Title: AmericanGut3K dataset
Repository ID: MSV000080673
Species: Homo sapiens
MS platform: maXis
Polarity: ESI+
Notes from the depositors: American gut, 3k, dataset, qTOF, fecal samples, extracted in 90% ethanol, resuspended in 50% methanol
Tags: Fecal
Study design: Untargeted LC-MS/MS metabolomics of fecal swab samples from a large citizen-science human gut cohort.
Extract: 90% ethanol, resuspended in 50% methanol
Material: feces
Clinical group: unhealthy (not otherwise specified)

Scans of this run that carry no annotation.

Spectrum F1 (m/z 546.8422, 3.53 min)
major [>30%]	89.062, 103.042, 133.087, 146.095, 177.115, 221.138
moderate [10-30%]	188.109, 199.126, 544.299, 545.277

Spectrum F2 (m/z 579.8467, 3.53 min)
major [>30%]	89.060, 133.086, 177.112, 571.332, 579.846
moderate [10-30%]	188.103, 568.857, 569.357, 571.838, 577.369

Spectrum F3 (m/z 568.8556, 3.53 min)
major [>30%]	89.061, 133.088, 177.112, 221.141
moderate [10-30%]	188.103, 199.123, 210.116, 232.134, 560.840, 567.295

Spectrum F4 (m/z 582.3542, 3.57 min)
major [>30%]	89.061, 133.086, 177.113, 221.140
moderate [10-30%]	124.081, 146.097, 155.099, 199.125, 580.213, 580.344

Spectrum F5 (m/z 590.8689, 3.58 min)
major [>30%]	89.061, 133.087, 146.093, 166.091, 177.111, 188.110, 243.155, 590.876
moderate [10-30%]	221.146, 265.164

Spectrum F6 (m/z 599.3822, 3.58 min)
major [>30%]	89.061, 133.088, 144.079, 177.112, 590.868, 593.350, 599.380
moderate [10-30%]	87.045, 591.372, 597.829

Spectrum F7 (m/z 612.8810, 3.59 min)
major [>30%]	89.061, 133.088, 177.114, 344.174, 468.251, 593.332, 611.345
moderate [10-30%]	343.166, 469.253, 594.335

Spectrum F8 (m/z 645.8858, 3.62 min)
major [>30%]	89.061, 133.087, 643.410, 645.886
moderate [10-30%]	634.900, 635.400, 637.373, 637.877, 643.907, 644.011

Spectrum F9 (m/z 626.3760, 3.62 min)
major [>30%]	623.033
moderate [10-30%]	89.061, 133.086, 623.864, 624.035
minor [<10%]	177.117, 309.947, 541.009, 615.352, 624.372

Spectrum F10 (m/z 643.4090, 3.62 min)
major [>30%]	89.061, 133.086, 177.110, 634.896, 643.414
moderate [10-30%]	102.072, 210.117, 484.234, 635.401, 637.374

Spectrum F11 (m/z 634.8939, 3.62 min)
major [>30%]	89.061, 133.088, 177.113
moderate [10-30%]	144.079, 166.091, 178.117, 232.128, 265.169, 633.338, 634.894

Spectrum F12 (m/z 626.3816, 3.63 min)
major [>30%]	623.029, 624.034
moderate [10-30%]	89.060, 133.086, 177.114
minor [<10%]	155.100, 221.142, 332.961, 540.006, 541.018

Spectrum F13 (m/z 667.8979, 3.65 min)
major [>30%]	89.061, 133.088, 144.078, 177.116, 188.105, 221.142, 656.904, 657.393, 665.407, 667.895

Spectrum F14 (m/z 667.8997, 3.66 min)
major [>30%]	89.062, 133.086, 166.091, 177.115, 656.908, 659.388, 665.431, 665.923, 667.900
moderate [10-30%]	320.686

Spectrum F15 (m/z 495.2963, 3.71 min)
major [>30%]	396.327, 414.338
moderate [10-30%]	397.331, 415.342, 495.297
minor [<10%]	416.342

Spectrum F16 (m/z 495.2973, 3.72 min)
major [>30%]	396.326, 414.337
moderate [10-30%]	397.330, 415.340, 495.297
minor [<10%]	416.342

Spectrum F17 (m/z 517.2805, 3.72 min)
major [>30%]	396.328, 517.278
moderate [10-30%]	397.331
minor [<10%]	133.097, 177.113, 187.076, 328.133, 380.296, 498.221, 515.273

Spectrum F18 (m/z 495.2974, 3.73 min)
major [>30%]	396.328, 414.337, 495.299
moderate [10-30%]	397.330, 415.340
minor [<10%]	188.104, 398.342, 416.346

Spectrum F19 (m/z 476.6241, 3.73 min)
major [>30%]	89.060, 133.085, 155.100, 177.112
moderate [10-30%]	102.068, 124.080, 131.071, 144.080, 221.141, 263.134

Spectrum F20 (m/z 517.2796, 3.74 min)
major [>30%]	396.327, 398.341, 517.282
moderate [10-30%]	89.061, 163.034, 221.139, 368.330, 397.327, 514.256, 515.275

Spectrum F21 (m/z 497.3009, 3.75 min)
major [>30%]	396.327, 397.330, 398.340, 414.336, 415.343, 416.351, 494.292, 495.296
moderate [10-30%]	89.061, 133.088

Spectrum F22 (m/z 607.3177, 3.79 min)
major [>30%]	315.132, 317.150
moderate [10-30%]	89.059, 133.083, 289.159, 301.154, 316.151, 318.150, 482.210, 607.311

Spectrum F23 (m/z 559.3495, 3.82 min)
major [>30%]	215.129, 523.312, 559.354
moderate [10-30%]	89.060, 133.087, 259.158, 303.180, 304.185, 541.303, 557.331

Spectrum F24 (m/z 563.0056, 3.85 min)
major [>30%]	89.061, 561.347
moderate [10-30%]	145.100, 153.136, 216.130, 243.148, 277.078, 369.099, 403.141, 560.408

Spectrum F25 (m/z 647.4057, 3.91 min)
major [>30%]	215.129
moderate [10-30%]	133.087, 197.116, 216.133, 259.152, 629.379, 647.399
minor [<10%]	371.354, 463.257, 645.299

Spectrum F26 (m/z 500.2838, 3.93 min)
major [>30%]	380.334, 500.281
moderate [10-30%]	381.336
minor [<10%]	380.290, 382.340, 398.187, 431.283, 464.288, 467.201, 498.237

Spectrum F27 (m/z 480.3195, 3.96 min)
major [>30%]	380.331, 382.349, 383.351, 398.344, 478.301
moderate [10-30%]	381.331, 399.342
minor [<10%]	400.353, 400.365, 477.284

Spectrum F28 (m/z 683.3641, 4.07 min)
major [>30%]	194.119, 266.105, 303.175
moderate [10-30%]	126.095, 176.107, 319.199, 328.157, 329.194, 391.186, 681.407

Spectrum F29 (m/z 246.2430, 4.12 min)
major [>30%]	246.244
moderate [10-30%]	124.087
minor [<10%]	88.072, 118.949, 141.066, 142.084, 187.063, 210.049, 211.169, 223.073

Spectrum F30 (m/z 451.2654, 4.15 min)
major [>30%]	385.136, 403.144, 451.265
moderate [10-30%]	99.086, 186.134, 267.249, 346.132, 349.111, 404.152, 449.214

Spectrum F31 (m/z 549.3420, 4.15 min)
major [>30%]	299.175, 300.184, 301.190, 547.328, 547.375, 549.349
moderate [10-30%]	424.255, 425.275, 426.274, 547.264

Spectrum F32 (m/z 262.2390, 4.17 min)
major [>30%]	214.219, 262.240
minor [<10%]	79.024, 120.080, 122.084, 178.154, 198.961, 204.077, 215.054, 260.139

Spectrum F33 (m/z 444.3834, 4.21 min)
major [>30%]	444.384
minor [<10%]	144.111, 223.164, 231.120, 345.093, 426.195, 427.301, 442.263, 442.306, 442.363

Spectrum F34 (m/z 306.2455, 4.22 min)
major [>30%]	306.244
moderate [10-30%]	214.216
minor [<10%]	80.054, 126.091, 150.093, 231.107, 237.150, 244.136, 293.188, 304.249

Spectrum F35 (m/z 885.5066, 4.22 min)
major [>30%]	635.344, 885.506
moderate [10-30%]	159.083, 237.128, 343.165, 760.429, 883.501
minor [<10%]	273.067, 441.192, 761.404

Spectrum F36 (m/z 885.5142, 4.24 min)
major [>30%]	885.516
moderate [10-30%]	343.167, 635.341, 760.428, 761.429, 883.503
minor [<10%]	344.171, 510.263, 561.300, 636.349

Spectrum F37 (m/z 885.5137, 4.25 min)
major [>30%]	343.167, 635.338, 760.418, 885.513
moderate [10-30%]	81.044, 299.179, 761.419, 883.496
minor [<10%]	247.103, 758.407

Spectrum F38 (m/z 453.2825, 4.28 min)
major [>30%]	453.284
minor [<10%]	193.165, 202.217, 227.106, 265.084, 287.201, 351.170, 393.264, 409.042, 451.193

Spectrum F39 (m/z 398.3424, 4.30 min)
major [>30%]	398.342
moderate [10-30%]	396.326

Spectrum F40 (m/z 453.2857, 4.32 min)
major [>30%]	453.283
minor [<10%]	234.126, 238.004, 261.711, 264.120, 312.112, 357.129, 383.140, 407.301, 451.264

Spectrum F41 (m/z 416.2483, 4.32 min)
major [>30%]	288.125, 416.248
moderate [10-30%]	224.111, 242.094, 242.123, 288.165, 289.134
minor [<10%]	159.080, 183.132, 348.867

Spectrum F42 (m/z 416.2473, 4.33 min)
major [>30%]	288.125
moderate [10-30%]	224.110, 242.125, 243.125, 290.127, 414.234
minor [<10%]	78.090, 91.053, 230.119, 326.164

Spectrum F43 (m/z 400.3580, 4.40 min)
major [>30%]	398.342
moderate [10-30%]	400.357

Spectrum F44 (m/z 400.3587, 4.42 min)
major [>30%]	398.342
moderate [10-30%]	400.356

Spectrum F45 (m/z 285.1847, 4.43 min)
major [>30%]	121.066, 122.071, 285.187
moderate [10-30%]	81.070, 123.115, 145.102, 147.119, 151.109, 173.097, 215.114

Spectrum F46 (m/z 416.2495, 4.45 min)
major [>30%]	230.122, 288.127, 416.245
moderate [10-30%]	184.115, 242.125
minor [<10%]	110.109, 182.102, 216.108, 232.120, 414.338

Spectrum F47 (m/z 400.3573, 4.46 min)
major [>30%]	398.342, 400.357

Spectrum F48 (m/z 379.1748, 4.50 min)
major [>30%]	177.086, 212.971, 239.145, 241.178, 319.155, 352.186, 361.182, 361.287, 362.127, 377.236

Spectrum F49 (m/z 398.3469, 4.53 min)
major [>30%]	398.342
minor [<10%]	396.329

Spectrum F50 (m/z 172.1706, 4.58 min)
major [>30%]	172.171
moderate [10-30%]	150.015
minor [<10%]	84.962, 102.013, 124.979, 132.005, 148.009, 149.942, 154.941

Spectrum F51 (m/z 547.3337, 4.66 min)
major [>30%]	255.151, 422.244, 547.330
moderate [10-30%]	112.120, 226.151, 322.183, 348.211, 393.094, 423.239, 545.304

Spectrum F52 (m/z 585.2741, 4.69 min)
major [>30%]	343.128, 583.256, 585.269
moderate [10-30%]	208.139, 210.115, 240.123, 253.130, 254.132, 297.129, 479.204

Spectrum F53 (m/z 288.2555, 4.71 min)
major [>30%]	242.256, 288.254
moderate [10-30%]	83.087, 88.081, 127.077, 173.066, 227.204, 278.692
minor [<10%]	253.134, 284.690

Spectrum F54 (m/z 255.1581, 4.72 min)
major [>30%]	255.159
moderate [10-30%]	239.148
minor [<10%]	123.079, 133.087, 136.075, 204.111, 215.110, 229.079, 234.124, 251.132

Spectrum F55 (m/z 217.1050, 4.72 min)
major [>30%]	217.105
moderate [10-30%]	151.949, 174.190
minor [<10%]	190.124, 195.016, 204.099, 215.086

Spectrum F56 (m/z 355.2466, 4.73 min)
major [>30%]	355.248
moderate [10-30%]	98.989
minor [<10%]	118.090, 147.078, 151.025, 171.081, 192.107, 218.114, 299.006, 335.056

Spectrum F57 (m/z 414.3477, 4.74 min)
major [>30%]	97.101, 157.091, 159.120, 161.132, 208.063, 219.139, 241.199, 263.120, 377.245, 389.217

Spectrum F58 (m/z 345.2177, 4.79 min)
major [>30%]	343.210, 345.220
moderate [10-30%]	285.194
minor [<10%]	146.065, 147.058, 161.070, 185.073, 206.068, 219.073, 284.203

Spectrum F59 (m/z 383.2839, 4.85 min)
major [>30%]	171.139
moderate [10-30%]	365.256
minor [<10%]	172.144, 381.192

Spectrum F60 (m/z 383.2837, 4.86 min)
major [>30%]	171.138
moderate [10-30%]	172.143, 365.255
minor [<10%]	366.257

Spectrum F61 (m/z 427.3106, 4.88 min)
major [>30%]	171.139
moderate [10-30%]	172.142, 409.283
minor [<10%]	410.286

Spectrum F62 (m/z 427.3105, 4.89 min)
major [>30%]	171.139
moderate [10-30%]	172.143, 409.280
minor [<10%]	410.286

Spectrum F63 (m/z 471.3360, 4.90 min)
major [>30%]	171.139
moderate [10-30%]	172.142, 453.309
minor [<10%]	454.307, 469.206

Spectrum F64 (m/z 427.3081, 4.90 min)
major [>30%]	171.139
moderate [10-30%]	409.284
minor [<10%]	172.143, 410.284

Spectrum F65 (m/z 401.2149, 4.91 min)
major [>30%]	401.218
moderate [10-30%]	398.348, 399.159, 399.340
minor [<10%]	108.051, 223.168, 235.143, 373.267, 377.003, 385.308

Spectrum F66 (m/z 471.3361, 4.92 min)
major [>30%]	171.139
moderate [10-30%]	172.143, 453.306
minor [<10%]	133.088, 454.310, 471.337

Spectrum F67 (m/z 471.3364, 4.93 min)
major [>30%]	171.139
moderate [10-30%]	172.141, 453.308
minor [<10%]	454.308

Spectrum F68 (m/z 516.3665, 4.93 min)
major [>30%]	171.139
moderate [10-30%]	172.143, 497.332, 514.360
minor [<10%]	89.061, 133.086, 498.336

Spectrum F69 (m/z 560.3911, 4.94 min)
major [>30%]	171.139, 558.386
moderate [10-30%]	172.142, 541.358
minor [<10%]	89.060, 133.088, 177.112, 542.362, 560.392

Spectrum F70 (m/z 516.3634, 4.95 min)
major [>30%]	171.139
moderate [10-30%]	497.333, 514.359
minor [<10%]	133.086, 172.142, 498.336

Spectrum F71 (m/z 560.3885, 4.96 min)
major [>30%]	171.139, 558.385
moderate [10-30%]	541.361
minor [<10%]	89.061, 133.087, 172.143, 542.363

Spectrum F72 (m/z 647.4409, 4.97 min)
major [>30%]	171.139
moderate [10-30%]	172.141, 629.409, 647.442
minor [<10%]	89.061, 133.087, 215.167, 630.414

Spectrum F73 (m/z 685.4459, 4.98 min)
major [>30%]	121.066, 171.139, 343.224
moderate [10-30%]	135.119, 269.193, 297.223, 307.209, 325.220, 344.230
minor [<10%]	270.185

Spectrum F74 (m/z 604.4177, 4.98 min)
major [>30%]	171.139, 602.412
moderate [10-30%]	172.143, 585.387
minor [<10%]	89.060, 133.086, 586.388

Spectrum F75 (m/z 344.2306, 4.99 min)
major [>30%]	121.066, 135.118, 269.190
moderate [10-30%]	135.082, 173.098, 297.222, 325.215
minor [<10%]	122.069, 147.081, 307.206

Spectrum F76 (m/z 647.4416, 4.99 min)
major [>30%]	171.139
moderate [10-30%]	172.143, 629.412, 647.441
minor [<10%]	89.061, 133.086, 177.110

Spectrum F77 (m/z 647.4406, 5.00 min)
major [>30%]	171.139
moderate [10-30%]	172.141, 629.409, 647.444
minor [<10%]	89.061, 133.085, 630.417

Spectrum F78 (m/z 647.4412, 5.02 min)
major [>30%]	171.139
moderate [10-30%]	629.412, 647.440
minor [<10%]	89.061, 133.087, 172.143, 630.418

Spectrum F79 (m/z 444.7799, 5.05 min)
major [>30%]	171.140
moderate [10-30%]	89.061, 133.086, 151.111, 172.142, 232.129, 303.141, 325.205, 425.278, 436.264

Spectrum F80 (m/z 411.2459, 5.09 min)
major [>30%]	411.252
minor [<10%]	149.126, 255.214, 265.200, 291.154, 375.285, 394.291, 409.212, 409.258, 409.295

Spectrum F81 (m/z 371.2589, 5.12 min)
major [>30%]	145.100, 147.117, 325.254, 371.260
moderate [10-30%]	213.162, 243.138, 307.241, 326.255, 335.235, 353.247

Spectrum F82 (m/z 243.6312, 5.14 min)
major [>30%]	81.071, 184.168, 231.113
moderate [10-30%]	90.946, 95.083, 129.072, 147.114, 185.171, 201.140, 223.122

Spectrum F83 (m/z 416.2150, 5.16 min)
major [>30%]	119.086
moderate [10-30%]	135.079
minor [<10%]	111.044, 120.090

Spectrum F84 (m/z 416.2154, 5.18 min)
major [>30%]	119.087
moderate [10-30%]	120.090, 135.079
minor [<10%]	91.054, 117.071, 129.054, 414.334, 416.218

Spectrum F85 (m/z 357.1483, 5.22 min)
major [>30%]	357.147
moderate [10-30%]	83.085, 105.069, 151.141, 313.187, 355.263
minor [<10%]	91.054, 92.060, 168.135, 175.152

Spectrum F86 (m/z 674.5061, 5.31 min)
major [>30%]	657.468, 674.510
moderate [10-30%]	117.088, 121.913, 175.130, 285.169, 350.190, 561.378, 657.506, 671.368

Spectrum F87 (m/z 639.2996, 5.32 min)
major [>30%]	639.307
moderate [10-30%]	121.101, 147.080, 199.149, 313.283, 519.253, 579.286, 581.257, 606.587, 613.342

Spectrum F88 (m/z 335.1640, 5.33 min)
major [>30%]	99.080, 121.100, 161.102, 193.163, 197.193, 260.010, 273.160, 298.247, 315.229, 317.256

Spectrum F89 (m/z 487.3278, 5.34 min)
major [>30%]	487.323
moderate [10-30%]	159.119, 161.098, 173.130, 175.149, 405.165, 413.251, 424.168, 426.148, 485.302

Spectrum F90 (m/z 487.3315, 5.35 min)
major [>30%]	145.103, 215.181, 277.007, 353.232, 401.167, 419.176, 420.188, 424.184, 444.142, 485.302

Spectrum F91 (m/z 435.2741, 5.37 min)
major [>30%]	387.153, 405.164, 428.179, 435.271
moderate [10-30%]	277.008, 369.144, 406.164, 407.168, 423.170, 427.167

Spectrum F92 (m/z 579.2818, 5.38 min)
major [>30%]	579.279
moderate [10-30%]	133.103, 338.101, 463.230, 519.270, 521.274, 576.282
minor [<10%]	132.109, 166.060, 425.076

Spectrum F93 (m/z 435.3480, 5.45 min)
major [>30%]	271.208, 277.003, 387.153, 399.330, 405.166, 423.174
moderate [10-30%]	253.193, 369.143, 406.175, 428.183

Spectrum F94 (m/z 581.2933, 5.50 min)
major [>30%]	523.245, 581.289
moderate [10-30%]	117.072, 145.102, 159.115, 201.164, 261.183, 461.251, 462.259, 579.265

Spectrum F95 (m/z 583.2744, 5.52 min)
major [>30%]	581.290, 583.280
moderate [10-30%]	201.162, 401.234, 461.247, 463.222, 521.267, 522.270, 523.247, 524.253

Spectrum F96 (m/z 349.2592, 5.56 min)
major [>30%]	199.170
moderate [10-30%]	95.087, 151.150, 200.172, 211.170
minor [<10%]	81.072, 109.101, 177.118, 271.194, 303.266

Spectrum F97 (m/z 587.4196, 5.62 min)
major [>30%]	199.170
moderate [10-30%]	200.175, 569.391, 587.423
minor [<10%]	89.062, 133.087, 570.393, 584.278

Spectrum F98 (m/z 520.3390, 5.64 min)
major [>30%]	184.075, 517.300, 518.304, 520.343
moderate [10-30%]	104.109, 199.170
minor [<10%]	263.206, 462.267, 472.191, 502.334

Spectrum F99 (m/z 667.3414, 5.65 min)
major [>30%]	133.084, 155.014, 287.200, 367.220, 427.228, 527.296, 588.334, 607.309, 609.289, 665.335

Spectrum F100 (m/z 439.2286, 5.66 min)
major [>30%]	121.103, 199.170, 319.189, 379.209, 437.250
moderate [10-30%]	175.145, 177.164, 178.171, 378.238, 380.211

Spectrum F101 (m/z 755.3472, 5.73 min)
major [>30%]	695.328, 753.372, 755.337
moderate [10-30%]	253.735, 633.308, 635.301, 693.366, 694.352, 696.332, 731.327

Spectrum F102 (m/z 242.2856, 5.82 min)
major [>30%]	242.286
minor [<10%]	83.086, 85.104, 109.064, 117.057, 120.091, 141.127, 155.973, 208.985, 222.015

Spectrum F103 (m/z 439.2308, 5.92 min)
major [>30%]	423.335, 439.233
moderate [10-30%]	89.061, 177.164, 283.174, 379.212, 437.254
minor [<10%]	121.099, 133.085, 284.177

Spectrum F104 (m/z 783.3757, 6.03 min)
major [>30%]	723.349, 780.378, 781.404, 783.383
moderate [10-30%]	121.066, 421.278, 543.300, 604.310, 663.335, 779.379

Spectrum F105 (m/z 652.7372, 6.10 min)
major [>30%]	85.102, 89.061, 133.085, 177.115, 221.141, 650.746, 651.088, 652.733
moderate [10-30%]	127.149, 291.229

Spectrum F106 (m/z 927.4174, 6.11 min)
major [>30%]	867.399, 927.422
moderate [10-30%]	923.569, 925.433, 925.551
minor [<10%]	167.086, 365.241, 625.330, 846.402, 869.417

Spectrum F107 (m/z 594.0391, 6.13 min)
major [>30%]	89.061, 124.082, 127.150, 133.087, 166.093, 177.116, 247.207, 592.045
moderate [10-30%]	85.102, 592.371

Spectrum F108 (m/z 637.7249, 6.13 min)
major [>30%]	89.061, 133.087, 177.117, 636.075, 637.724
moderate [10-30%]	121.063, 166.092, 210.123, 221.138, 630.727

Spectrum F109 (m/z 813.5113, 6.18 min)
major [>30%]	89.061, 133.086, 177.112, 227.201, 247.205, 810.536, 811.035, 811.536, 813.513
moderate [10-30%]	291.231

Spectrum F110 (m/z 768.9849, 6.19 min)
major [>30%]	89.061, 133.087, 227.202, 766.509, 767.008, 768.984
moderate [10-30%]	87.045, 177.112, 247.208, 291.231

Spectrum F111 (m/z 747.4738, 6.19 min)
major [>30%]	227.201
moderate [10-30%]	89.061, 133.087, 177.113, 228.205, 744.499, 744.995, 747.473
minor [<10%]	247.207, 291.234

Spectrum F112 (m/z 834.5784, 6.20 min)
major [>30%]	227.201, 834.580
moderate [10-30%]	228.205
minor [<10%]	89.061, 133.087, 177.112, 817.556, 833.048

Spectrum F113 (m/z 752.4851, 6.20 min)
major [>30%]	752.486
moderate [10-30%]	749.451, 749.953
minor [<10%]	89.061, 133.086, 177.114, 227.201, 551.304, 750.452, 750.960

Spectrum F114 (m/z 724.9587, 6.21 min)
major [>30%]	89.061, 133.088, 227.202, 722.482, 724.961
moderate [10-30%]	177.112, 247.206, 291.235, 722.985, 723.427

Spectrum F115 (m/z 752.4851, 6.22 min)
major [>30%]	752.486
moderate [10-30%]	749.451, 749.951
minor [<10%]	133.088, 227.201, 228.205, 551.304, 748.536, 750.451, 750.949

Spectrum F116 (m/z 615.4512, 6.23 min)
major [>30%]	227.202
moderate [10-30%]	228.205, 597.420, 615.452
minor [<10%]	89.061, 133.087, 177.113, 598.425

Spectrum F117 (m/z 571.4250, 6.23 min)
major [>30%]	227.201
moderate [10-30%]	228.205, 553.394
minor [<10%]	89.061, 133.087, 554.399, 571.424

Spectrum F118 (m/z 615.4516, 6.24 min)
major [>30%]	227.202
moderate [10-30%]	228.205, 597.421, 615.451
minor [<10%]	89.061, 133.087, 177.113, 598.424
